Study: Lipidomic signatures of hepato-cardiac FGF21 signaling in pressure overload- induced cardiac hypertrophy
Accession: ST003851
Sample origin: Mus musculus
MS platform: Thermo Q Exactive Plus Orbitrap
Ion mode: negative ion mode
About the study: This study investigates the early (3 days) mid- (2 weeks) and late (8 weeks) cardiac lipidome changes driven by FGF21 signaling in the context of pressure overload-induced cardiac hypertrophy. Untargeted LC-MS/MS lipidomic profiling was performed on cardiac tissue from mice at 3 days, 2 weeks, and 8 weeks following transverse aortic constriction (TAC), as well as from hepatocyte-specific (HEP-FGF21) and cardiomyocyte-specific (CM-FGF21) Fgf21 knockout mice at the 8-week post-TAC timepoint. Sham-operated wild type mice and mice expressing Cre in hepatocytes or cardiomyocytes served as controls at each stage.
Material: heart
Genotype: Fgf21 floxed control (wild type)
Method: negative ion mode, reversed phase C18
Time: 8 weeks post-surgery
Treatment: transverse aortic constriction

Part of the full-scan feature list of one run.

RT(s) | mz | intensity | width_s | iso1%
217 | 455.1462 | 1.2e5 | 4 | -
217 | 458.1450 | 1.1e5 | 4 | -
217 | 210.8478 | 9.6e4 | 18 | -
217 | 460.1457 | 7.1e4 | 4 | -
218 | 158.0810 | 3.1e5 | 22 | 10
218 | 859.5881 | 3.1e5 | 7 | 53
218 | 178.8577 | 1.5e5 | 7 | -
218 | 839.6195 | 9.1e4 | 7 | 49
218 | 459.1436 | 8.8e4 | 4 | -
218 | 206.8500 | 8.3e4 | 163 | -
218 | 463.1468 | 8.0e4 | 4 | -
218 | 152.8853 | 6.5e4 | 13 | -
219 | 855.5032 | 1.2e5 | 4 | -
219 | 298.8673 | 8.3e4 | 67 | -
219 | 725.6422 | 7.7e4 | 40 | -
219 | 246.8948 | 6.2e4 | 37 | -
221 | 870.5300 | 1.4e5 | 6 | 56
221 | 214.8507 | 6.8e4 | 178 | -
223 | 176.8582 | 7.4e4 | 5 | -
225 | 210.8478 | 7.4e4 | 6 | -
227 | 161.8928 | 3.2e5 | 14 | -
228 | 184.8887 | 3.6e5 | 4 | -
229 | 176.8582 | 7.1e4 | 6 | -
230 | 218.8772 | 1.5e5 | 10 | -
230 | 212.8486 | 1.4e5 | 181 | -
230 | 247.8237 | 1.2e5 | 112 | -
230 | 245.8158 | 8.3e4 | 107 | -
230 | 638.4407 | 7.3e4 | 6 | -
230 | 337.8559 | 7.6e4 | 55 | -
231 | 782.4775 | 1.8e5 | 6 | 47
231 | 205.8769 | 1.2e5 | 118 | -
231 | 210.8478 | 9.9e4 | 7 | -
232 | 843.5190 | 2.7e5 | 6 | 58
233 | 854.4985 | 2.2e5 | 6 | 50
233 | 209.8798 | 7.2e4 | 113 | -
233 | 176.8581 | 6.9e4 | 3 | -
234 | 819.5192 | 3.7e5 | 5 | 61
234 | 177.8589 | 1.7e5 | 174 | -
234 | 209.8490 | 9.3e4 | 176 | -
234 | 244.8290 | 7.0e4 | 71 | -
234 | 330.8575 | 3.3e5 | 50 | -
234 | 767.4874 | 9.5e4 | 6 | 43
237 | 880.5146 | 3.2e5 | 6 | 58
237 | 312.1724 | 1.9e5 | 48 | -
237 | 764.4668 | 1.4e5 | 4 | 55
237 | 218.8772 | 1.2e5 | 5 | -
237 | 176.8581 | 8.7e4 | 4 | -
237 | 249.8918 | 6.0e4 | 56 | -
237 | 245.0040 | 5.9e4 | 43 | -
239 | 178.8577 | 1.6e5 | 19 | -
239 | 182.8605 | 1.3e5 | 105 | -
239 | 210.8477 | 8.6e4 | 5 | -
240 | 766.4826 | 7.1e4 | 4 | -
240 | 366.8072 | 5.8e4 | 54 | -
241 | 204.9395 | 3.8e5 | 36 | -
241 | 846.5298 | 3.0e5 | 7 | 52
243 | 302.8652 | 9.0e4 | 71 | -
244 | 822.5301 | 2.0e5 | 9 | 55
246 | 171.8842 | 2.7e5 | 20 | -
246 | 830.4989 | 1.9e5 | 9 | 54
246 | 210.8477 | 8.7e4 | 4 | -
246 | 178.8577 | 1.6e5 | 14 | -
246 | 179.8590 | 9.9e4 | 174 | -
247 | 338.8580 | 2.5e5 | 125 | -
247 | 218.8772 | 1.4e5 | 12 | -
247 | 176.8583 | 7.9e4 | 22 | -
247 | 214.8457 | 5.9e4 | 21 | -
248 | 881.5193 | 2.9e5 | 5 | 52
248 | 855.5036 | 1.5e5 | 5 | -
249 | 869.5347 | 1.1e5 | 5 | 67
250 | 793.5034 | 9.7e4 | 6 | 57
251 | 856.5126 | 1.2e5 | 9 | -
251 | 817.5035 | 1.1e5 | 5 | 57
253 | 758.4772 | 7.1e4 | 6 | -
254 | 795.5191 | 1.3e5 | 6 | 49
255 | 717.4721 | 8.8e4 | 6 | 54
255 | 210.8477 | 6.8e4 | 3 | -
257 | 161.8928 | 3.7e5 | 12 | -
258 | 822.5300 | 2.0e5 | 9 | -
258 | 178.8577 | 1.7e5 | 4 | -
258 | 304.8660 | 1.2e5 | 108 | -
259 | 219.8747 | 1.4e5 | 28 | -
259 | 806.4988 | 7.1e4 | 9 | -
259 | 239.8171 | 6.8e4 | 34 | -
260 | 174.8598 | 1.6e5 | 174 | -
260 | 761.5460 | 1.0e5 | 5 | 46
260 | 832.5148 | 9.0e4 | 6 | -
260 | 180.8584 | 2.5e5 | 174 | -
260 | 171.8842 | 2.3e5 | 19 | -
260 | 210.8477 | 7.2e4 | 4 | -
261 | 652.4567 | 4.0e5 | 6 | 37
261 | 161.8928 | 3.6e5 | 30 | -
262 | 743.4876 | 1.9e5 | 11 | 44
262 | 176.8582 | 6.9e4 | 6 | -
263 | 376.8361 | 9.3e4 | 59 | -
264 | 230.9881 | 5.9e4 | 21 | -
265 | 933.4228 | 1.1e5 | 5 | 69
265 | 884.4184 | 1.1e5 | 4 | 55
265 | 938.5931 | 9.7e4 | 6 | 88
265 | 228.9051 | 8.3e4 | 36 | -
